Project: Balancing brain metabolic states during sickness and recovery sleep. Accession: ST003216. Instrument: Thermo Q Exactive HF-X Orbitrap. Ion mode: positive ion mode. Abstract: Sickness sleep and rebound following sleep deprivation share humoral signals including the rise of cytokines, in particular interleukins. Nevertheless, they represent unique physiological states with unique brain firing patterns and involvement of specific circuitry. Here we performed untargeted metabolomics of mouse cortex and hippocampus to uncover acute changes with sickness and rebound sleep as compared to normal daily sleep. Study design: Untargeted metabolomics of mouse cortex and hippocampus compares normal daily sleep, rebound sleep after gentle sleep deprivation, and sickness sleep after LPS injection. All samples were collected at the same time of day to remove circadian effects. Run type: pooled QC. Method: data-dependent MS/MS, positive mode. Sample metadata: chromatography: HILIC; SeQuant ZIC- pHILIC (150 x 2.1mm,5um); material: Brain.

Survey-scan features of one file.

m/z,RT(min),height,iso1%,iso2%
85.0759,25.29,1.7e6,-,-
152.1280,25.32,6.3e6,-,-
114.0661,25.35,6.9e6,-,-
88.0755,25.39,7.8e6,-,-
104.0704,25.41,5.1e6,-,-
85.0759,25.41,2.9e6,-,-
98.0711,25.41,4.4e5,-,-
239.1387,25.42,5.0e6,-,-
88.0756,25.45,7.9e6,-,-
114.0661,25.45,7.3e6,-,-
125.0708,25.45,4.4e6,-,-
118.0861,25.45,3.9e6,-,-
85.0759,25.47,1.0e6,-,-
112.0868,25.47,7.8e5,-,-
98.0712,25.47,7.7e5,-,-
110.0712,25.47,7.0e5,-,-
97.0759,25.47,4.5e5,-,-
126.1024,25.47,4.0e5,-,-
194.0843,25.58,4.6e6,-,-
85.0759,25.58,4.4e6,-,-
98.0712,25.58,1.1e6,-,-
99.0552,25.58,8.4e5,-,-
76.0392,25.58,7.5e5,-,-
110.0712,25.58,6.1e5,-,-
112.0868,25.58,5.8e5,-,-
126.1024,25.58,4.7e5,-,-
101.0345,25.58,3.8e5,-,-
87.0916,25.58,3.6e5,-,-
149.0232,25.61,6.4e6,-,-
88.0756,25.64,7.6e6,-,-
194.0844,25.72,4.3e6,-,-
114.0662,25.76,7.3e6,-,-
104.0705,25.79,5.4e6,-,-
130.1589,25.79,4.3e6,-,-
104.0705,25.83,5.5e6,-,-
171.1126,25.83,5.3e6,-,-
118.0861,25.83,4.0e6,-,-
190.1072,25.83,2.0e6,-,-
130.1589,25.85,4.8e6,-,-
85.0760,25.94,6.9e5,-,-
98.0712,25.94,3.4e5,-,-
